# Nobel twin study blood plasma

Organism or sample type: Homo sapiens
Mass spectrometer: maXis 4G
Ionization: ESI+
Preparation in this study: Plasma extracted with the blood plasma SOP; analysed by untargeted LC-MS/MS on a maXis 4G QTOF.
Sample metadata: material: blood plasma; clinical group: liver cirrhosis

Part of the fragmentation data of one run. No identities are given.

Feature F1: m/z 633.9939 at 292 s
131.0491/6.96,
173.0964/1.87,
174.0979/1.53,
175.0400/3.78,
199.0760/1.55,
221.0598/7.20,
247.0712/2.99,
249.0524/17.98,
250.0578/2.86,
258.0653/1.72,
299.1400/5.97,
372.8211/25.68,
374.9515/3.27,
375.9576/11.74,
376.9676/2.47,
398.8346/1.53,
502.8665/2.51,
544.9103/21.88,
545.9154/3.94,
562.9222/6.05,
563.9358/2.05,
633.9930/100.00

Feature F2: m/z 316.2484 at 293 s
85.0280/40.53,
119.0067/5.99,
123.1179/5.21,
132.0110/3.63,
144.9939/6.15,
155.1448/5.36,
157.1276/5.68,
169.1017/4.42,
184.9032/4.42,
193.9780/3.47,
199.1378/5.99,
201.1225/7.73,
202.0709/4.42,
207.0371/4.10,
231.9435/4.73,
245.9866/4.26,
257.1718/11.36,
257.2433/6.15,
258.1750/3.78,
299.0995/6.62,
299.9113/5.99,
316.2495/100.00

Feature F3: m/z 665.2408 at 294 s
86.0945/26.90,
100.1103/23.93,
103.0550/17.60,
119.0486/20.26,
129.1037/17.27,
134.1082/18.27,
168.1078/16.61,
187.0863/19.93,
188.0723/15.61,
233.0936/24.26,
291.0901/18.93,
313.1154/14.62,
315.1338/34.55,
316.1403/29.57,
333.1072/61.47,
334.1144/22.60,
455.3317/15.61,
529.2133/33.54,
587.2110/15.94,
629.2349/29.91,
642.1209/26.59,
661.9969/100.00

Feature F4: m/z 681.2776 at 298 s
120.0807/9.20,
129.1029/9.64,
189.1051/5.87,
194.0729/6.43,
197.1063/7.43,
212.1306/5.87,
213.0978/6.54,
226.1113/7.98,
239.1158/7.10,
258.1351/5.99,
284.1156/6.43,
285.1166/8.09,
299.1407/100.00,
300.1398/17.96,
323.1428/6.43,
369.1374/14.20,
411.1482/7.76,
429.1722/61.77,
430.1613/19.51,
587.2065/6.98,
631.2233/6.54,
681.2723/11.98

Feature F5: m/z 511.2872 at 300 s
147.1158/8.02,
165.0925/6.85,
173.1349/9.31,
184.0740/59.77,
189.1319/9.57,
199.1504/11.77,
217.1564/13.45,
241.1908/5.69,
243.0874/5.43,
255.2133/6.08,
261.1061/5.56,
271.2454/7.37,
281.2198/22.51,
299.2362/100.00,
300.2443/7.37,
301.2427/5.95,
303.2254/7.50,
317.2511/14.62,
318.2533/7.76,
335.2583/11.65,
363.1051/5.69,
418.0175/5.82

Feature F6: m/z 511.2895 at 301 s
104.1027/3.33,
124.9988/17.03,
147.1138/5.35,
149.1252/3.41,
166.0586/3.16,
176.1506/3.33,
184.0362/3.97,
184.0726/100.00,
185.0771/11.52,
213.1671/3.33,
219.1717/4.38,
255.2151/5.11,
257.2303/4.30,
281.2217/15.25,
292.0019/3.24,
299.2396/29.20,
300.2421/10.38,
317.2470/20.92,
328.9948/3.24,
335.2601/6.00,
336.2639/5.68,
348.9860/3.41

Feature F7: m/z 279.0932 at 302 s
143.0833/5.94,
149.0980/7.53,
175.0256/3.17,
181.0788/6.93,
189.0694/7.13,
191.0283/5.94,
197.0184/7.13,
201.0421/16.83,
217.1102/7.32,
219.0544/23.56,
233.1325/5.55,
240.1161/7.13,
253.0472/3.17,
255.0053/7.32,
259.0853/6.93,
269.0901/6.14,
277.2649/4.95,
279.0945/100.00

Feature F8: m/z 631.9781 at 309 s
120.0793/10.29,
200.0760/4.96,
221.9178/5.33,
222.0586/5.21,
239.1612/8.11,
255.1123/5.21,
279.1952/5.93,
285.1464/5.33,
304.1545/5.33,
354.0777/4.72,
370.8517/6.66,
372.8232/62.11,
374.9516/9.81,
375.9754/7.02,
417.9843/4.96,
435.3020/4.84,
438.2646/6.41,
495.2459/5.81,
544.9135/15.38,
548.8550/5.45,
605.8240/9.44,
631.9807/100.00

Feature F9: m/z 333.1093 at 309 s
85.0239/4.97,
147.9853/5.20,
150.9722/3.81,
157.9610/4.86,
163.1074/3.01,
168.1086/3.01,
174.8987/3.81,
178.9268/6.82,
181.0931/3.12,
185.0754/4.74,
188.8250/3.24,
196.9855/2.89,
227.0163/3.93,
242.9832/4.97,
251.0646/4.39,
271.1974/3.58,
271.2587/4.86,
273.1154/5.43,
287.0951/5.90,
331.2092/4.86,
331.2674/13.76,
333.1119/100.00

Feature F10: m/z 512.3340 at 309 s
104.1065/27.98,
124.9984/3.69,
184.0732/94.24,
185.0747/3.79,
494.3304/9.12,
512.3361/100.00

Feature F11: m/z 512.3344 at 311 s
86.0950/6.46,
104.1060/31.42,
105.1098/2.68,
125.0015/5.32,
166.0637/3.01,
184.0724/79.05,
185.0752/6.70,
494.3243/7.07,
512.3364/100.00

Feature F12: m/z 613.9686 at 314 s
129.0763/6.58,
133.0888/8.60,
167.0448/7.93,
169.1205/6.74,
230.1267/10.12,
253.1045/9.11,
256.0683/6.41,
297.1221/7.59,
299.0709/6.41,
356.1899/6.74,
401.3065/8.77,
407.9091/6.24,
412.1494/6.24,
417.3452/6.74,
470.1236/6.58,
486.0591/6.92,
486.1161/6.07,
489.8273/6.07,
499.0929/9.28,
510.9592/7.59,
591.5295/6.58,
613.9666/100.00

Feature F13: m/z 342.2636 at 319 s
83.0481/1.54,
85.0273/24.78,
89.9400/1.89,
133.0849/1.71,
138.9894/1.36,
144.1046/3.34,
157.0476/6.02,
163.1476/3.56,
181.1558/2.37,
220.8079/1.71,
233.0847/1.36,
239.9633/1.67,
240.2302/10.89,
257.2097/1.32,
269.1142/1.36,
274.7772/1.54,
275.3258/1.41,
283.1872/4.31,
284.1859/1.49,
319.1013/1.45,
331.2127/1.63,
342.2646/100.00

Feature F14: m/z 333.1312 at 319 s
137.0991/9.70,
161.0141/15.05,
174.1400/9.03,
201.0970/9.36,
205.0402/25.76,
207.0684/9.70,
212.9422/13.71,
217.0523/10.03,
219.0645/31.10,
221.0469/29.10,
227.1052/12.04,
232.1020/15.72,
241.0770/13.71,
257.1169/32.45,
274.0673/13.38,
297.1372/9.70,
301.1053/100.00,
309.9711/10.70,
313.0775/12.71,
319.1248/19.40,
331.2080/25.76,
333.1344/10.37

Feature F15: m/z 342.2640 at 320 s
82.0304/0.98,
85.0280/27.42,
86.0256/1.08,
119.0196/1.24,
144.0990/3.11,
145.1035/0.90,
150.0726/1.08,
157.0436/0.95,
162.1120/0.98,
163.1496/1.48,
181.1626/2.71,
195.0840/0.95,
199.1725/0.87,
239.1610/0.98,
240.2323/2.00,
274.1342/1.29,
282.1027/0.98,
283.2020/3.74,
299.1193/0.90,
310.1360/0.90,
323.2249/1.03,
342.2651/100.00

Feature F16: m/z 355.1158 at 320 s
76.0407/7.97,
85.0282/6.77,
135.1240/11.55,
147.1107/6.57,
162.9490/7.17,
171.0798/7.77,
175.1427/7.77,
194.9424/6.77,
201.0729/6.37,
202.1014/6.77,
212.1073/6.37,
221.0179/8.17,
244.0232/6.97,
245.1556/6.37,
255.2347/6.97,
277.9814/6.57,
279.1896/8.37,
320.8686/8.37,
332.9541/7.37,
349.0500/7.17,
353.2084/8.97,
355.1171/100.00

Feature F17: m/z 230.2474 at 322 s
84.9575/11.51,
102.9678/6.93,
121.1043/5.31,
128.9865/4.57,
156.0069/5.90,
165.9586/3.84,
167.0229/8.40,
172.1369/3.10,
177.0081/5.61,
179.9596/5.46,
182.9247/4.72,
183.1042/5.75,
198.9568/4.43,
202.8709/7.08,
211.0384/6.63,
212.2362/15.93,
225.0359/4.87,
230.2487/100.00

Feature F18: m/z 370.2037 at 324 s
86.0063/14.77,
107.0479/13.93,
119.0873/15.61,
149.0406/16.88,
165.1261/13.93,
169.0718/19.84,
184.0688/14.77,
189.1630/17.30,
193.0555/14.34,
262.9200/15.19,
290.0084/17.72,
292.8988/14.34,
296.1271/19.84,
297.1340/15.19,
301.0322/15.19,
308.1862/14.34,
309.1620/17.72,
313.1516/15.19,
343.1282/20.68,
347.1246/24.48,
357.2890/27.42,
370.2021/100.00

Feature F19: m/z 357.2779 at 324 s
79.0545/13.35,
121.0993/19.52,
123.1143/13.35,
130.9981/13.01,
135.1151/16.10,
141.0731/16.44,
145.0943/14.04,
149.1342/21.23,
155.0005/14.04,
160.1102/16.10,
188.8440/15.06,
189.1641/14.38,
200.1604/12.67,
201.1631/32.54,
242.1987/13.70,
247.1684/19.52,
275.1994/23.29,
276.1459/12.67,
297.0939/19.86,
322.6543/13.70,
323.1032/14.38,
357.2800/100.00

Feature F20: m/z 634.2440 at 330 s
163.0384/13.17,
251.0709/12.90,
309.1094/29.20,
310.1147/3.12,
331.0943/100.00,
332.0915/3.55

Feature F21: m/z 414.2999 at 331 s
76.0345/11.88,
81.0689/18.60,
102.9117/11.88,
115.0333/13.18,
119.0302/10.60,
135.0788/9.82,
141.0900/9.56,
149.1284/10.60,
156.0668/10.33,
158.0817/17.31,
173.1308/17.57,
199.1480/12.66,
201.1604/14.99,
217.1649/10.60,
267.1753/10.08,
291.2316/9.56,
309.1134/11.63,
322.2570/10.08,
355.7536/14.21,
396.9797/11.11,
406.2467/10.85,
414.2946/100.00

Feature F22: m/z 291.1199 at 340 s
114.9470/5.60,
132.0257/7.79,
135.1230/7.30,
141.0519/3.65,
141.1216/7.30,
188.0424/10.22,
210.9565/4.38,
211.0300/6.08,
223.0551/10.46,
224.9326/8.03,
273.1096/5.84,
274.9531/6.81,
288.1507/4.87,
289.1582/10.22,
291.1226/100.00

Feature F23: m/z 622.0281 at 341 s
201.0876/4.44,
204.1135/4.70,
225.9245/3.33,
227.9321/4.37,
243.9402/4.96,
246.9182/3.85,
254.1991/3.13,
267.9368/8.35,
273.0638/3.13,
329.9551/6.20,
332.9386/4.17,
366.2037/6.07,
393.9673/3.39,
397.1115/3.72,
455.9872/6.00,
475.9916/7.31,
477.9858/6.65,
494.6861/4.37,
540.0115/5.22,
558.0162/3.65,
620.0149/64.99,
622.0303/100.00

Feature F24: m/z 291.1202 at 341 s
163.1092/76.75,
186.1385/65.12,
195.1277/69.79,
201.0220/55.83,
209.0813/55.83,
215.9919/95.33,
231.0520/58.16,
243.2100/74.42,
249.1794/97.67,
251.2646/55.83,
251.9288/100.00,
269.9419/72.12,
273.1191/76.75,
287.2134/41.87

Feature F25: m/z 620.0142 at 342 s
159.0435/4.86,
201.0880/3.07,
203.1128/2.27,
210.9165/2.31,
212.9111/2.03,
245.9341/3.98,
248.9149/2.51,
254.0633/1.87,
267.9426/3.03,
274.9294/2.15,
290.9357/2.91,
291.9367/3.27,
331.9488/2.27,
366.2019/2.51,
393.9684/2.27,
415.9688/2.31,
417.9287/1.91,
477.9953/2.07,
480.1575/1.95,
540.0029/4.38,
558.0212/3.55,
620.0153/100.00

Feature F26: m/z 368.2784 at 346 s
82.9447/2.92,
85.0269/24.26,
97.1000/3.08,
130.9976/3.00,
138.0270/2.60,
151.0339/2.68,
151.0754/3.73,
157.0520/3.81,
165.1583/5.19,
181.1210/3.24,
207.1699/5.19,
209.1173/3.81,
235.1304/3.33,
237.9392/3.97,
249.1453/2.60,
286.8885/3.16,
296.9536/3.97,
303.2234/2.84,
309.2139/2.68,
321.9673/3.08,
358.6851/3.33,
368.2802/100.00

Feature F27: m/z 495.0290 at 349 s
131.0490/8.42,
173.0991/5.18,
193.0690/4.63,
204.0555/3.33,
221.0590/36.74,
234.0655/14.71,
235.0739/6.71,
246.0658/4.49,
246.9252/39.70,
248.9335/3.24,
249.0529/5.28,
250.0587/3.61,
261.0520/4.03,
262.0614/21.37,
263.0647/6.16,
299.2597/6.62,
304.9319/100.00,
305.9318/12.59,
308.0623/8.05,
477.0172/50.78,
478.0226/13.93,
495.0327/11.38

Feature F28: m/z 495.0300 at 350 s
131.0484/15.84,
171.0813/8.60,
173.0954/4.83,
205.0629/8.95,
206.0712/4.30,
221.0589/37.52,
234.0677/15.91,
235.0747/9.13,
246.9248/45.70,
249.0565/14.55,
261.0529/4.71,
262.0599/15.84,
264.0816/5.00,
299.2585/8.72,
304.9300/100.00,
305.9339/9.25,
307.0532/7.78,
308.0720/9.54,
442.3359/4.36,
477.0181/67.77,
478.0199/26.32,
495.0286/19.62

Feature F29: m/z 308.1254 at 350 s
130.9619/8.59,
131.0024/8.08,
137.1317/9.85,
149.9843/7.32,
156.0720/11.61,
179.9518/5.05,
181.0822/7.83,
183.0844/8.08,
192.0685/9.34,
192.9272/5.05,
200.8595/6.31,
203.1466/9.34,
207.0633/5.05,
246.9984/9.85,
247.0627/7.32,
251.1241/6.82,
252.0739/12.12,
275.1984/10.86,
285.0059/8.59,
291.2391/9.59,
303.0162/10.10,
308.1275/100.00

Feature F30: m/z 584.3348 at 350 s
86.0953/23.85,
88.0219/16.66,
104.1057/24.84,
152.0349/11.11,
168.0643/11.44,
184.0750/82.67,
184.1077/11.11,
225.0390/11.44,
332.0807/12.42,
338.8985/11.77,
362.3715/15.03,
393.3130/12.09,
401.2581/19.93,
498.9890/16.66,
513.0479/12.42,
525.2581/30.05,
566.3245/44.43,
567.3399/29.74,
568.3264/24.18,
581.2277/31.37,
582.3727/15.69,
584.3389/100.00

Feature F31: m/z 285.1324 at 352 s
82.0245/14.28,
83.0866/14.69,
85.0287/17.46,
88.0398/10.71,
107.0478/53.56,
115.0515/12.30,
119.0729/17.07,
123.1152/12.70,
149.0163/15.48,
149.0672/13.10,
161.0856/11.11,
191.0670/18.25,
206.7844/12.70,
225.1451/16.66,
244.0326/15.08,
244.0742/11.51,
251.1133/13.49,
267.1227/100.00,
267.1990/10.71,
268.1247/35.72,
283.2117/12.30,
285.1345/23.41

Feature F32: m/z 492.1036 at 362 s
107.0882/7.82,
163.1076/7.19,
168.0476/11.63,
184.0739/7.61,
201.0862/14.59,
246.9247/46.73,
247.9237/7.61,
263.1321/10.57,
304.9304/50.73,
329.0355/8.25,
341.0599/11.41,
369.1665/7.61,
373.1032/8.03,
409.1327/8.25,
410.1421/15.01,
411.1075/8.67,
421.0352/37.62,
422.0437/17.97,
436.4833/9.30,
449.0514/10.36,
488.9842/7.82,
492.1061/100.00

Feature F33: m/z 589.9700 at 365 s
88.0360/4.28,
94.0710/4.52,
95.0841/4.52,
128.9732/6.66,
159.0414/23.07,
168.0501/4.28,
184.0737/4.76,
189.8873/4.04,
201.0906/15.93,
217.9207/9.99,
283.0911/4.99,
306.8132/4.04,
310.3091/4.64,
332.8492/4.28,
372.8221/100.00,
373.8289/8.68,
390.9997/5.83,
546.9241/60.40,
547.9245/16.53,
570.3223/4.28,
587.6547/4.16,
589.9692/18.79

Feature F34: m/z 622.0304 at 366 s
83.0251/4.49,
126.9943/4.69,
162.9608/6.42,
195.0972/4.59,
225.9254/6.73,
229.9184/8.46,
246.9229/5.71,
255.2061/4.59,
285.9502/6.52,
286.8503/4.49,
290.9577/5.30,
300.9214/4.18,
413.9750/5.40,
427.2723/4.38,
431.1177/5.71,
437.1901/4.79,
455.9906/4.38,
477.9787/8.76,
540.0177/11.52,
558.0164/10.19,
602.5578/4.89,
622.0266/100.00

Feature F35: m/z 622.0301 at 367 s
186.9656/2.55,
207.0251/2.60,
210.9233/3.02,
225.9333/2.96,
227.9264/2.96,
245.9368/9.65,
250.9141/2.84,
255.2109/8.53,
269.9360/5.62,
287.9436/3.08,
290.9268/5.33,
331.9514/3.55,
347.9662/2.55,
376.8304/2.84,
393.9709/3.14,
413.9755/3.20,
453.1305/3.61,
476.0135/2.66,
477.9908/2.84,
540.0057/11.07,
558.0207/5.15,
622.0272/100.00

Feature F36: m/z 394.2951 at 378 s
85.0262/14.34,
136.9310/12.13,
155.0541/15.44,
183.0718/13.23,
237.1142/15.08,
242.9429/12.87,
271.1140/12.87,
308.9792/11.77,
321.0154/13.23,
323.1063/14.71,
330.9065/12.50,
334.2188/15.81,
335.1905/20.96,
339.9999/11.77,
341.8326/13.23,
343.1256/12.13,
354.1335/12.13,
372.0968/13.60,
377.1709/22.42,
390.3640/14.71,
392.2799/61.77,
394.2976/100.00

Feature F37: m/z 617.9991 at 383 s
168.0009/3.23,
201.0892/12.87,
205.0613/4.60,
206.0721/4.10,
249.0512/2.80,
263.2064/2.98,
269.9384/2.98,
289.9355/2.67,
309.9530/2.80,
331.9519/5.28,
372.8207/43.19,
385.1510/2.92,
433.0200/2.80,
490.3080/3.42,
540.0115/10.69,
546.9273/43.75,
547.9242/10.82,
558.0153/3.85,
558.4052/2.80,
615.1884/3.23,
616.1761/6.59,
617.9980/100.00

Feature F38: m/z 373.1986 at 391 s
83.0203/7.32,
95.0873/5.57,
100.9627/6.37,
190.9184/4.78,
205.0860/5.26,
227.1281/5.89,
240.0934/4.94,
261.8816/5.41,
269.0335/5.26,
313.1510/6.05,
321.2511/5.10,
325.2867/6.21,
337.2489/7.32,
339.2451/6.05,
349.8968/4.94,
355.2559/12.90,
357.2768/20.70,
370.3013/4.94,
371.0500/4.94,
371.2159/6.85,
371.2987/14.97,
373.2011/100.00

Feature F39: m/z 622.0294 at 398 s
104.1062/10.53,
151.0694/4.21,
188.1048/5.52,
206.9666/4.11,
215.0624/4.61,
227.9221/6.22,
228.9739/4.82,
245.9318/4.11,
247.9309/5.11,
251.9290/4.61,
274.9298/7.12,
291.2057/4.01,
299.0398/4.01,
393.9673/11.33,
413.9759/4.41,
419.1802/4.82,
455.9815/7.92,
539.9927/6.72,
541.0002/5.11,
548.9315/4.51,
619.0116/4.82,
622.0307/100.00

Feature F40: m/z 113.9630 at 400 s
90.9511/19.51,
113.9629/100.00

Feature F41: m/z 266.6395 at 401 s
83.0853/38.57,
86.0938/17.02,
104.1056/45.48,
112.9916/18.35,
122.1024/11.97,
124.1172/12.50,
124.9980/12.50,
136.9317/35.38,
158.0380/13.83,
162.9468/85.35,
180.9556/26.32,
184.0738/100.00,
193.0832/11.97,
198.9691/17.82,
209.1134/10.91,
210.9689/30.32,
226.0198/17.29,
236.9897/15.69,
240.0341/14.89,
240.0976/34.30,
258.1305/17.29,
264.0231/13.29

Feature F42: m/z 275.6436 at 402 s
81.0674/72.41,
95.0779/75.86,
123.0424/43.10,
124.9995/56.90,
126.0066/50.00,
167.0436/55.17,
178.9136/60.34,
180.9300/56.90,
184.1358/74.14,
190.9870/41.38,
191.0258/39.66,
208.0039/56.90,
233.1291/75.86,
237.1799/46.55,
237.9907/62.07,
239.1649/56.90,
240.0040/100.00,
240.0997/34.48,
250.0473/70.69,
252.9533/60.34,
256.0064/41.38,
259.1483/39.66

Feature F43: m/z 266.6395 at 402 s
80.9502/24.65,
86.0933/26.76,
104.1089/16.91,
109.0988/21.83,
112.9919/19.71,
116.9804/16.91,
121.0993/26.76,
124.9868/29.57,
125.9943/28.88,
149.0088/21.83,
166.0650/26.76,
180.9577/52.83,
184.0786/100.00,
185.0755/21.13,
203.0241/41.55,
206.9470/27.47,
207.1310/31.69,
221.1948/25.34,
236.9932/18.31,
241.1068/22.53,
247.1703/19.02,
257.1330/19.02

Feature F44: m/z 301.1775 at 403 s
107.0786/13.45,
125.0951/8.36,
133.0973/11.27,
145.0985/11.64,
149.1327/13.82,
164.0760/18.18,
186.9868/8.00,
195.9591/8.73,
203.0179/12.00,
217.0004/16.00,
229.1254/10.91,
253.2510/13.09,
256.9639/6.91,
265.2107/12.00,
273.1346/9.82,
276.1543/16.37,
281.1075/10.55,
297.1040/8.00,
299.2985/7.28,
301.1766/100.00

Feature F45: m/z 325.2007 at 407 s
153.0522/7.11,
163.1129/7.29,
181.1236/3.16,
209.1175/100.00,
210.1212/6.47,
211.1204/3.62,
219.0999/3.67,
237.1126/67.43,
238.1127/10.83,
269.1395/53.08,
270.1400/8.03,
293.1787/16.28,
325.2018/53.96

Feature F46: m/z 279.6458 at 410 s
86.0971/23.94,
104.1059/17.65,
112.9644/9.17,
112.9912/25.46,
118.9188/12.90,
121.0999/11.04,
124.9997/46.34,
136.9271/7.64,
154.9427/9.51,
161.0616/7.13,
162.9456/30.57,
166.0566/11.38,
172.9508/9.68,
180.9567/13.92,
181.0268/10.36,
183.0710/9.68,
184.0722/100.00,
190.0713/7.13,
224.0184/9.00,
240.1007/77.44,
241.0964/16.98,
277.1648/7.64

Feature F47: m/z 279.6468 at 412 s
86.0937/18.82,
104.1031/15.28,
112.9925/16.20,
118.9201/9.26,
121.0167/7.41,
124.9991/38.28,
131.0028/8.64,
136.9308/18.36,
139.0324/6.63,
162.9486/17.29,
165.0235/7.71,
180.9582/25.32,
181.0271/16.98,
184.0716/100.00,
198.9631/8.80,
221.0860/9.26,
226.7474/6.95,
240.1004/95.21,
241.0997/10.49,
252.1497/9.88,
262.1354/8.18,
271.1448/7.56

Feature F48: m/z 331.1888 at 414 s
84.9584/11.65,
123.1181/16.70,
146.1106/9.89,
154.9404/7.03,
155.0705/8.79,
161.1312/7.91,
175.1492/7.03,
206.0682/7.25,
207.0308/7.47,
209.1912/7.69,
241.0509/7.69,
246.9895/8.13,
263.9243/7.25,
274.0632/8.13,
276.1595/22.63,
287.9657/7.91,
289.0485/7.91,
299.1816/9.23,
305.7089/7.03,
313.2248/7.03,
329.1870/7.47,
331.1906/100.00

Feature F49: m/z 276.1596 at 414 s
81.0705/9.69,
96.0881/5.29,
135.9966/4.11,
136.9330/4.26,
147.0670/5.29,
149.0271/4.99,
186.0860/7.34,
187.0860/4.70,
191.0397/4.85,
196.9516/7.34,
202.1178/5.58,
203.1303/3.38,
204.0043/4.55,
205.1270/4.85,
211.9829/4.70,
214.9338/4.41,
220.0925/12.34,
250.0035/2.20,
260.1348/10.72,
274.2755/20.41,
276.1609/100.00

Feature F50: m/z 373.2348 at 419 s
103.0386/13.05,
104.1052/20.58,
111.0426/9.28,
119.0153/14.78,
119.0838/10.44,
151.1095/9.28,
166.0585/8.70,
193.0484/9.86,
215.0545/8.70,
231.1456/8.70,
239.1807/11.60,
248.9498/11.02,
251.9940/10.44,
261.8846/10.72,
262.2285/14.49,
266.2146/9.56,
288.1691/19.42,
308.8816/9.56,
331.3011/10.14,
337.1984/13.33,
349.3202/9.56,
373.2375/100.00

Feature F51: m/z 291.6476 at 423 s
86.0972/34.69,
91.0553/22.92,
93.0682/16.64,
104.1055/52.54,
109.1008/10.96,
112.9928/45.63,
124.9988/18.66,
136.9301/26.37,
162.9458/19.87,
167.0349/13.39,
180.9543/15.42,
184.0714/100.00,
186.0501/8.11,
190.9653/12.98,
192.9563/15.01,
210.0919/8.11,
210.9643/18.46,
213.1308/8.11,
218.9782/8.72,
228.9753/11.97,
236.9773/9.12,
240.1032/11.77

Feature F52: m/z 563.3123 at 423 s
86.0973/10.30,
104.1052/55.27,
124.9998/8.92,
130.0488/4.12,
146.9819/14.99,
166.0604/5.26,
173.0865/4.23,
181.0814/4.69,
184.0731/100.00,
265.8929/5.95,
300.2433/5.26,
327.2343/5.95,
361.2788/7.43,
414.8102/4.69,
423.1813/4.69,
503.3631/4.12,
507.2516/76.90,
508.2503/15.10,
532.0419/4.69,
548.4396/4.58,
550.3295/10.87,
563.3100/14.99

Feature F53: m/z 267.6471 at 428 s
86.0978/10.69,
94.0625/5.67,
98.9834/16.49,
112.9894/9.76,
116.9928/5.01,
118.9217/6.73,
124.9994/35.62,
127.0271/5.28,
131.0031/6.99,
139.0327/11.74,
141.0674/5.94,
154.9410/7.26,
162.9466/6.60,
166.0607/8.58,
172.9519/10.82,
181.0285/16.49,
184.0733/100.00,
192.9582/7.52,
198.9683/10.82,
210.0806/5.80,
240.0992/47.90,
241.1035/10.69

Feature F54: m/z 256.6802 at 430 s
83.0842/23.89,
93.0419/13.65,
99.0778/13.31,
127.0302/48.46,
133.0979/9.90,
137.1337/13.65,
143.0363/17.07,
149.9870/11.26,
150.1338/11.26,
153.0451/16.38,
155.0626/11.26,
179.0233/8.87,
180.0806/10.92,
197.0559/11.26,
197.1094/17.75,
230.0951/20.14,
235.0929/12.29,
245.2994/15.36,
248.1038/11.26,
248.1751/100.00,
254.1723/10.24,
255.1409/13.99

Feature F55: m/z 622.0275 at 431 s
125.9914/3.30,
165.0870/4.68,
184.0743/6.44,
229.9183/3.45,
231.0560/3.68,
232.9181/4.60,
244.9258/4.45,
269.9296/6.90,
290.9269/3.22,
295.2183/3.60,
313.2021/3.45,
391.9799/3.68,
393.9761/6.37,
433.7593/3.83,
450.4027/5.06,
469.2587/4.14,
476.0021/3.99,
540.0022/14.49,
540.9943/6.60,
558.0111/3.91,
586.3179/3.76,
622.0292/100.00

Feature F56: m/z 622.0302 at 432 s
146.9822/5.91,
162.9457/5.00,
184.0762/6.27,
184.9732/4.54,
212.9135/4.36,
229.9242/4.73,
246.9240/6.54,
248.9127/5.91,
250.9782/4.36,
269.2129/4.64,
269.9338/10.18,
271.2476/7.09,
287.9551/7.73,
289.9436/5.36,
292.8195/4.91,
455.9866/5.00,
498.2561/4.82,
540.0023/7.45,
558.0159/5.73,
568.3401/5.55,
620.2836/9.27,
622.0312/100.00

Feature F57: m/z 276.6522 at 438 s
81.0703/31.05,
104.1044/75.78,
118.9183/51.51,
130.0298/28.03,
136.9307/31.81,
137.0584/31.05,
167.0631/27.27,
184.0721/100.00,
188.9234/25.00,
192.9552/24.24,
206.0412/31.81,
208.8842/24.24,
213.0762/27.27,
219.1156/25.00,
226.0189/24.24,
237.9946/35.60,
239.2371/37.11,
240.1102/34.08,
240.2635/28.03,
261.2252/25.76,
273.0225/28.03,
274.2691/30.30

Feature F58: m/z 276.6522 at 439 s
104.1078/36.48,
109.0993/41.90,
112.9921/48.65,
119.9304/68.90,
124.1171/41.90,
134.8911/100.00,
148.0441/85.16,
158.0346/50.00,
161.0921/37.83,
162.9181/45.96,
162.9431/59.45,
172.9579/66.21,
184.0782/95.93,
185.0736/39.20,
188.9271/70.27,
198.9718/58.13,
206.1083/56.76,
208.0023/40.55,
211.9711/48.65,
267.9500/50.00,
268.7304/32.44,
270.9633/31.07

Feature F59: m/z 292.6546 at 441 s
95.0865/21.46,
104.1070/86.23,
112.9921/50.98,
124.9981/75.88,
136.9306/75.10,
150.0333/21.84,
154.9378/44.82,
162.9481/40.99,
167.0753/18.77,
180.9599/26.44,
181.0269/18.77,
184.0730/100.00,
192.9558/24.90,
221.1158/19.54,
223.0018/22.99,
224.0941/18.77,
228.9760/20.69,
240.1039/56.69,
247.0135/19.92,
254.1181/29.13,
258.0383/26.05,
268.1453/18.77

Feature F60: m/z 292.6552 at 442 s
93.0674/17.29,
94.0704/15.64,
117.0481/22.22,
118.9230/13.17,
133.9759/12.35,
136.9303/25.51,
154.9499/17.70,
158.0115/13.99,
176.9769/13.99,
180.9587/25.51,
184.0741/100.00,
184.9574/12.35,
195.0982/20.17,
200.9346/18.52,
203.0600/15.64,
203.1096/16.05,
225.9991/17.29,
234.9158/23.05,
240.0995/59.28,
263.1166/18.10,
277.2039/13.17,
284.1540/20.17

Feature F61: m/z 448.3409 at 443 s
85.0262/11.33,
105.0713/16.63,
145.0966/10.08,
159.1190/9.32,
165.1154/12.09,
183.1180/11.84,
193.0891/9.32,
200.1319/10.08,
202.9740/9.32,
221.1309/9.57,
240.0968/11.33,
282.8726/9.32,
298.1534/15.11,
321.1678/8.81,
339.2120/8.81,
343.0949/9.32,
356.0787/8.81,
363.2225/10.83,
371.2177/9.07,
401.2107/9.07,
417.2855/15.37,
448.3443/100.00

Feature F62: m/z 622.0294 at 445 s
125.9894/3.29,
152.0750/3.90,
184.0695/6.19,
228.9119/4.59,
252.9272/4.05,
262.2556/3.44,
290.9246/4.05,
310.9540/3.13,
331.9567/4.28,
339.2945/4.97,
353.9630/3.36,
356.9645/3.44,
363.2877/3.13,
368.1507/3.36,
391.9779/4.13,
400.8063/3.36,
475.9918/5.96,
484.2741/4.43,
540.0038/14.06,
558.0378/3.44,
576.2553/3.29,
622.0325/100.00

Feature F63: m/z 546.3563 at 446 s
80.0496/4.04,
104.1072/22.68,
125.0009/6.18,
163.1164/4.28,
180.9543/4.39,
184.0726/100.00,
193.0728/4.63,
247.2408/4.16,
258.1102/4.51,
324.8470/4.28,
339.2910/5.46,
346.2050/6.77,
352.2052/4.39,
373.8330/4.51,
400.0728/4.16,
466.8354/4.39,
470.9828/4.16,
526.5205/4.04,
527.0052/7.48,
543.3151/6.18,
544.3264/11.88,
546.3598/57.96
